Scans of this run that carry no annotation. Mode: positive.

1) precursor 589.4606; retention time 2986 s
233.2931 (9) / 251.2222 (11) / 265.2857 (10) / 327.3685 (6) / 339.3658 (20) / 341.4244 (23) / 380.2889 (8) / 489.6819 (13) / 501.4270 (10) / 515.7042 (12) / 529.5244 (12) / 531.4830 (97) / 547.4537 (6) / 553.5750 (11) / 570.9008 (23) / 571.5493 (100) / 572.6676 (19) / 586.1047 (11)

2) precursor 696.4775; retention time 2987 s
420.3116 (4) / 476.3366 (6) / 622.5463 (7) / 640.4891 (16) / 648.5070 (100) / 678.6746 (12) / 679.5516 (84)

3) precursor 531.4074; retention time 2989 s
110.9894 (6) / 185.1834 (4) / 273.1655 (41) / 291.1794 (32) / 345.2573 (100) / 475.4472 (5) / 513.4000 (53)

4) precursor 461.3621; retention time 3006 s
85.0489 (30) / 99.0244 (36) / 113.0567 (10) / 141.0268 (68) / 148.9396 (9) / 155.0441 (59) / 289.0739 (100) / 303.1636 (77) / 307.1102 (28) / 321.1823 (24) / 443.4629 (4)

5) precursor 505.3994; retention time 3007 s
266.3304 (6) / 267.3061 (5) / 279.2328 (4) / 291.1869 (4) / 319.2362 (7) / 333.3432 (4) / 342.9626 (4) / 351.0132 (6) / 421.4106 (7) / 447.4723 (5) / 449.4298 (5) / 460.2629 (18) / 487.5362 (100) / 488.4760 (12) / 497.2721 (11)

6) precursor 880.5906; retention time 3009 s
184.0886 (30) / 287.0637 (41) / 526.3137 (22) / 559.4783 (17) / 577.6562 (22) / 624.5359 (16) / 653.4854 (17) / 675.7168 (22) / 763.5063 (18) / 786.9479 (20) / 793.5978 (75) / 794.7169 (34) / 820.6702 (24) / 821.8583 (21) / 822.7838 (100) / 862.8681 (67) / 863.6945 (20) / 872.2708 (32)

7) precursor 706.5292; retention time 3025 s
124.9997 (6) / 184.0734 (100) / 185.0770 (24) / 186.0777 (11)

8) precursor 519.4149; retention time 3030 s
209.1696 (4) / 461.4368 (14) / 463.4121 (6) / 474.2821 (10) / 483.5408 (6) / 501.4355 (100) / 502.3912 (7)

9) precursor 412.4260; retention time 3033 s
301.2469 (17) / 352.4191 (8) / 394.4676 (100) / 395.4198 (21)

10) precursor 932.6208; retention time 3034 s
91.0539 (4) / 95.0852 (6) / 119.0854 (5) / 203.1796 (11) / 286.9903 (75) / 287.9943 (10) / 341.3049 (80) / 627.5339 (100)

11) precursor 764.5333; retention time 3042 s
577.5794 (14) / 578.6042 (18) / 579.5780 (100)

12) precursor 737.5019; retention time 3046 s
184.0734 (21) / 299.1433 (7) / 327.1744 (13) / 345.1852 (5) / 639.4402 (100)

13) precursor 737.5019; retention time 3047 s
481.3596 (4) / 552.6164 (39) / 639.5863 (100) / 679.5934 (16)

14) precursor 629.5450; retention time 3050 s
148.9568 (6) / 161.1215 (5) / 247.2511 (4) / 265.1953 (27) / 269.2973 (7) / 270.2287 (9) / 271.2093 (4) / 273.1500 (6) / 291.3034 (13) / 321.3468 (6) / 341.2991 (47) / 342.3344 (100) / 343.3555 (66) / 347.3786 (24) / 555.5137 (11) / 573.6155 (5) / 611.6531 (18) / 612.6531 (6)

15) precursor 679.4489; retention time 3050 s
184.0735 (9) / 437.1876 (6) / 438.1909 (10) / 493.2505 (22) / 494.2536 (54) / 495.2658 (5) / 496.2691 (14) / 549.3126 (25) / 550.3165 (100) / 605.3750 (4) / 606.3792 (37) / 662.4422 (6)

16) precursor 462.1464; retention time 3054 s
147.0657 (5) / 149.0447 (26) / 150.0438 (6) / 225.0435 (5) / 325.9870 (4) / 341.0176 (35) / 342.0179 (88) / 359.0287 (34) / 360.0288 (100) / 430.0892 (35)

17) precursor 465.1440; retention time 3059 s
147.0668 (4) / 149.0449 (27) / 150.0433 (7) / 151.0417 (11) / 341.0170 (5) / 342.0180 (24) / 343.0148 (42) / 344.0155 (100) / 359.0301 (5) / 360.0283 (25) / 361.0261 (45) / 362.0267 (100) / 432.0866 (43)

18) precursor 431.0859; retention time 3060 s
341.1150 (23) / 342.1241 (37) / 343.0835 (100) / 359.0695 (5) / 360.0976 (8) / 361.0786 (24)

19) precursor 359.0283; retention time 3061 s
151.0111 (68) / 177.1852 (37) / 191.1913 (41) / 249.2880 (76) / 256.2880 (41) / 261.3147 (19) / 270.1942 (21) / 271.2413 (24) / 274.1014 (49) / 277.1075 (21) / 299.3684 (20) / 302.2763 (27) / 303.2474 (62) / 315.2727 (31) / 319.0228 (35) / 340.3921 (76) / 341.3973 (100) / 342.2887 (30)

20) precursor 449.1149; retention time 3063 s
149.0448 (34) / 149.0620 (6) / 150.0439 (7) / 151.0416 (36) / 225.0557 (8) / 227.0386 (8) / 326.9728 (5) / 327.9870 (7) / 328.9809 (11) / 343.0150 (45) / 344.0159 (31) / 345.0133 (95) / 346.9923 (7) / 361.0259 (55) / 362.0268 (31) / 363.0237 (100) / 433.0905 (5)

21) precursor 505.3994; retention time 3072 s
205.0672 (5) / 249.2044 (4) / 266.2013 (6) / 281.2864 (5) / 283.2415 (6) / 305.3620 (5) / 447.4368 (19) / 459.5384 (9) / 460.4442 (5) / 463.4379 (4) / 486.5331 (7) / 487.4935 (100) / 488.5830 (26) / 497.5499 (4)

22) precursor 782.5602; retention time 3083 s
183.9972 (100) / 185.0103 (22) / 186.0105 (6) / 723.5797 (10)

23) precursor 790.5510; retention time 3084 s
603.6422 (10) / 604.6645 (14) / 605.6208 (100)

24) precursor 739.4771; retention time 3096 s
597.6976 (8) / 598.6074 (100) / 641.6218 (22) / 722.4581 (13)

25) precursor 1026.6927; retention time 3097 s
522.6913 (22) / 540.6208 (100) / 702.6891 (24) / 863.6793 (5) / 864.7256 (43)

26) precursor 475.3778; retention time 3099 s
123.1168 (5) / 149.0234 (100) / 419.2343 (6)

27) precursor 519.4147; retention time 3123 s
379.4247 (6) / 421.4976 (5) / 443.4488 (5) / 459.5591 (13) / 474.4906 (8) / 476.0325 (6) / 477.8073 (7) / 501.5632 (100) / 502.5316 (17) / 511.0951 (9) / 513.4446 (4)

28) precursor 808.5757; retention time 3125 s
183.9921 (100) / 184.9729 (23) / 185.9598 (7) / 623.7126 (5) / 649.5668 (9) / 650.5461 (6) / 654.6445 (5) / 678.5161 (4) / 726.6011 (8) / 749.5778 (16) / 750.6407 (8) / 762.7287 (4)

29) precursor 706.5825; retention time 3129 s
184.0733 (100) / 185.0768 (28) / 186.0775 (20)

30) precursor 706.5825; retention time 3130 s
184.0291 (100) / 185.0013 (36) / 186.0228 (24) / 687.6893 (5) / 688.7326 (11)

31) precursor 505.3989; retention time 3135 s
207.1522 (5) / 445.4894 (9) / 447.3406 (12) / 449.4316 (10) / 459.3969 (4) / 463.5212 (7) / 469.5626 (7) / 477.9084 (5) / 487.4877 (100) / 488.4417 (18) / 497.3089 (4)

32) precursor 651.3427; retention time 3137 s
277.2546 (11) / 295.2881 (78) / 322.0323 (39) / 632.5275 (5) / 634.2335 (100)

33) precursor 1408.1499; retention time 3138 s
703.7845 (85) / 704.7046 (100) / 705.6737 (20) / 718.7462 (4) / 886.7996 (51) / 887.7664 (76) / 888.7192 (20)

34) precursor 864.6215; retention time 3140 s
184.0136 (6) / 679.7128 (100) / 805.9266 (19) / 806.8484 (55) / 846.7410 (9) / 847.7161 (4)

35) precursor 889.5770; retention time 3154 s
283.0342 (34) / 284.1121 (11) / 341.3695 (6) / 583.4943 (5) / 605.4836 (13) / 607.7628 (8) / 628.7618 (8) / 629.7045 (100) / 704.8043 (10) / 757.8810 (8) / 758.8007 (14) / 829.6648 (5) / 830.6635 (6) / 871.0384 (7) / 871.8530 (29)

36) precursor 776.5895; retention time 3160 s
184.0116 (15) / 591.6332 (100) / 635.6113 (17) / 718.6807 (12)

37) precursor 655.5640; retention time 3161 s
144.9715 (6) / 173.0958 (7) / 185.0638 (8) / 187.1664 (7) / 201.1424 (7) / 203.0985 (14) / 215.0040 (11) / 267.2452 (14) / 297.2834 (14) / 315.1704 (9) / 341.3814 (39) / 353.3619 (7) / 367.3030 (16) / 371.3446 (46) / 581.6596 (8) / 599.4835 (7) / 637.5878 (13) / 655.5734 (100)

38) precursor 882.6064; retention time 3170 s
184.0153 (100) / 186.0226 (14) / 476.6812 (11) / 505.6056 (9) / 618.2871 (12) / 704.5986 (12) / 738.6868 (9) / 795.6713 (50) / 796.6943 (8) / 798.7106 (10) / 806.7504 (15) / 807.6921 (16) / 820.0286 (8) / 822.9539 (13) / 824.7399 (20) / 846.8049 (16) / 864.7559 (50) / 865.8011 (14)

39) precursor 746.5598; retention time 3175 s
184.0169 (100) / 185.0516 (23) / 186.0067 (7) / 339.4087 (6) / 362.2922 (26) / 385.2895 (10) / 605.6588 (6) / 728.6324 (8)

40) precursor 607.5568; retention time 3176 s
249.2569 (24) / 265.2358 (52) / 266.2543 (100) / 267.2943 (43) / 268.3201 (11) / 322.3694 (33) / 323.3580 (10) / 533.7595 (10) / 534.6838 (11) / 549.5112 (27) / 550.7286 (14) / 551.4667 (73) / 561.8394 (11) / 562.6187 (10) / 571.5738 (10) / 589.6196 (64) / 590.6848 (22) / 598.8193 (12)

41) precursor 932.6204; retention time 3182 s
286.9403 (100) / 524.4401 (11) / 562.7228 (6) / 627.6046 (7) / 649.3434 (15) / 650.5183 (7) / 655.6224 (13) / 717.6076 (10) / 746.6069 (16) / 747.7837 (14) / 770.6266 (9) / 802.5285 (6) / 845.9590 (9) / 855.8824 (6) / 874.8832 (14) / 913.8726 (10) / 914.8018 (12) / 915.8417 (14)

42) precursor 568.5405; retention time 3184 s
386.4623 (8) / 428.2587 (10) / 429.3680 (6) / 485.3805 (9) / 499.5185 (6) / 505.7353 (18) / 508.4853 (16) / 510.0793 (47) / 510.6961 (100) / 512.4420 (32) / 523.6163 (22) / 525.5710 (7) / 530.8619 (7) / 532.8943 (13) / 533.6731 (15) / 549.9401 (16) / 550.7819 (72) / 551.5682 (68)

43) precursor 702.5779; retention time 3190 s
184.0417 (100) / 561.5985 (47) / 684.6488 (9) / 685.7739 (15)

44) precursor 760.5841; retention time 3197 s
183.9861 (100) / 575.5721 (16) / 619.5671 (14)

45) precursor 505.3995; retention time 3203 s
123.0261 (21) / 137.0745 (22) / 151.1473 (16) / 153.1366 (20) / 309.1963 (16) / 333.3505 (17) / 361.4197 (23) / 377.3065 (21) / 432.4018 (20) / 439.3792 (23) / 442.3453 (19) / 446.4345 (16) / 459.7670 (35) / 475.4062 (24) / 486.7763 (76) / 493.8604 (17) / 494.8971 (18) / 496.9881 (100)

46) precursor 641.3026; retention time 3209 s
267.2112 (59) / 339.9781 (27) / 624.2300 (100)

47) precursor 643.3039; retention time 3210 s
267.2254 (42) / 268.2775 (13) / 269.2565 (15) / 340.0678 (9) / 341.1471 (9) / 342.0350 (13) / 359.3609 (4) / 625.5038 (21) / 626.3454 (100)

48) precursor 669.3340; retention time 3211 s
523.5934 (11) / 544.7356 (7) / 545.5400 (100) / 651.7214 (5)

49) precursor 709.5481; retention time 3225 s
124.9997 (6) / 184.0735 (100) / 185.0770 (35) / 186.0777 (29)

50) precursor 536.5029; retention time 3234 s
147.0647 (8) / 149.0445 (61) / 167.0551 (6) / 178.0103 (6) / 221.0850 (11) / 242.9390 (5) / 250.2495 (7) / 262.2533 (30) / 280.2648 (9) / 281.0510 (100) / 298.9002 (6) / 299.0613 (84) / 326.9668 (9) / 341.0163 (14) / 344.9768 (23) / 359.0305 (8) / 415.0363 (47) / 511.1236 (5)

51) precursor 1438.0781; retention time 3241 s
705.7435 (22) / 706.6578 (67) / 720.6869 (9) / 732.6533 (100) / 733.6670 (14) / 746.6547 (13) / 889.7150 (4) / 915.6752 (33) / 916.7002 (15)

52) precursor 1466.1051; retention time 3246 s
732.6617 (65) / 733.6536 (100) / 734.6101 (54) / 746.6097 (9) / 747.6323 (14) / 748.6626 (8) / 916.6951 (5) / 917.6981 (4) / 1407.1947 (6)

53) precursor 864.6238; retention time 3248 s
679.7008 (66) / 732.6829 (21) / 733.6889 (100) / 806.7836 (13)

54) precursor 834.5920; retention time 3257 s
184.0254 (100) / 185.0037 (26) / 186.0026 (9) / 649.7104 (8) / 747.7217 (35)

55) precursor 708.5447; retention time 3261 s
184.0733 (100) / 185.0768 (27) / 186.0774 (13)

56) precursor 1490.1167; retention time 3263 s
732.6805 (86) / 746.6934 (12) / 758.6794 (100) / 772.6855 (13) / 915.7772 (5) / 941.6993 (6) / 1431.1863 (6)

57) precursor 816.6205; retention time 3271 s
184.0337 (11) / 629.6761 (6) / 630.7271 (8) / 631.6755 (100) / 675.6451 (21) / 718.5906 (7) / 757.5974 (5) / 758.6566 (12)

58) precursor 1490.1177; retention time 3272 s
732.6584 (64) / 733.6553 (86) / 734.6447 (44) / 746.6796 (9) / 747.6732 (13) / 748.6472 (6) / 758.6531 (60) / 759.6810 (100) / 760.6675 (59) / 772.6836 (8) / 773.7013 (13) / 774.6556 (7) / 916.7512 (5) / 942.7378 (5) / 943.8102 (5) / 1433.1638 (9)

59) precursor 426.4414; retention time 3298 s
109.1300 (15) / 132.1645 (7) / 207.2225 (8) / 225.2595 (7) / 259.2975 (9) / 282.2135 (7) / 283.1188 (9) / 286.2450 (9) / 297.2561 (8) / 333.7981 (16) / 366.3981 (9) / 370.3865 (14) / 373.2876 (11) / 380.4102 (7) / 381.4135 (7) / 390.2389 (10) / 396.4152 (20) / 408.3674 (100)

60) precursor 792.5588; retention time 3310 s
184.0735 (100) / 607.5580 (17) / 651.5347 (24)

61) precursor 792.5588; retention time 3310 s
184.0264 (9) / 605.7362 (13) / 606.7223 (20) / 607.7033 (100) / 651.6862 (99)

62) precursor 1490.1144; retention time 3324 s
732.6759 (88) / 746.7206 (13) / 758.6794 (100) / 772.7319 (13) / 915.7134 (6) / 941.7401 (6) / 1431.1962 (5)

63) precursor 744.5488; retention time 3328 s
184.0174 (23) / 601.6577 (8) / 602.7306 (14) / 603.6361 (100)

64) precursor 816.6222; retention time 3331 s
184.0284 (11) / 631.6981 (100) / 675.6278 (34) / 758.7070 (12)

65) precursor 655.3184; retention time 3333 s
281.2474 (74) / 340.0626 (31) / 341.3508 (4) / 636.8613 (8) / 638.1968 (100)

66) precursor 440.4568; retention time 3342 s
268.2739 (5) / 272.2982 (6) / 282.3351 (6) / 324.7668 (5) / 327.3553 (9) / 358.7883 (5) / 380.6550 (8) / 382.4260 (4) / 383.2640 (6) / 384.4280 (61) / 385.3246 (6) / 396.8604 (5) / 398.4530 (9) / 404.4166 (5) / 405.4730 (9) / 422.5003 (100) / 423.4470 (54)

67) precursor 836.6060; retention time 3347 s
183.9818 (100) / 184.9559 (27) / 186.0446 (8) / 261.9762 (8) / 651.6100 (17) / 749.6475 (4) / 754.7377 (6)

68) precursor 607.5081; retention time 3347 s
439.2030 (29) / 495.2655 (100) / 551.3287 (18)

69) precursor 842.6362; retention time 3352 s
184.0971 (5) / 656.8142 (8) / 657.7358 (100) / 701.6964 (45) / 783.6650 (8) / 784.7087 (12)

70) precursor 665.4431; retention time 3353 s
184.1287 (23) / 309.3531 (8) / 353.3488 (4) / 552.5980 (6) / 553.3902 (4) / 581.6343 (5) / 607.5618 (10) / 608.8315 (19) / 609.5923 (94) / 619.4888 (7) / 629.7126 (7) / 630.6971 (35) / 647.6376 (100) / 648.6028 (57)

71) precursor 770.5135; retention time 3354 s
184.0013 (24) / 386.2728 (5) / 505.3088 (5) / 629.6323 (24) / 647.6282 (10) / 710.5829 (8) / 711.6724 (7) / 727.5434 (100) / 728.2167 (4)

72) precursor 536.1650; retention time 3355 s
147.0659 (10) / 149.0450 (58) / 167.0556 (9) / 221.0847 (15) / 223.0639 (13) / 225.0434 (4) / 239.0954 (6) / 281.0514 (100) / 299.0621 (91) / 326.9663 (11) / 341.0182 (16) / 344.9770 (22) / 359.0289 (15) / 415.0373 (59)

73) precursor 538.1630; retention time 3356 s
149.0448 (94) / 151.0415 (24) / 167.0555 (13) / 221.0845 (17) / 223.0657 (14) / 281.0511 (88) / 282.0516 (41) / 283.0485 (100) / 299.0617 (75) / 300.0620 (36) / 301.0590 (90) / 328.9627 (15) / 343.0152 (22) / 346.9740 (28) / 361.0262 (18) / 415.0365 (14) / 416.0374 (16) / 417.0350 (98)

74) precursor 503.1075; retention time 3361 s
147.0658 (17) / 149.0450 (100) / 167.0555 (17) / 221.0845 (25) / 239.0950 (9) / 281.0513 (77) / 299.0620 (70) / 326.9661 (23) / 341.0181 (19) / 344.9768 (45) / 359.0287 (19) / 415.0372 (48)

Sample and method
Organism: Homo sapiens
MS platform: LTQ Orbitrap Velos
Preparation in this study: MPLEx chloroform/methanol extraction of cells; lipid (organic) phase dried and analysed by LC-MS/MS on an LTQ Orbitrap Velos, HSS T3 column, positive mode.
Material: primary lung fibroblasts
Method: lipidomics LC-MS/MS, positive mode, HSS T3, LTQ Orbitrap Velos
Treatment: mock infection (no virus)
Time: 36 h
Title: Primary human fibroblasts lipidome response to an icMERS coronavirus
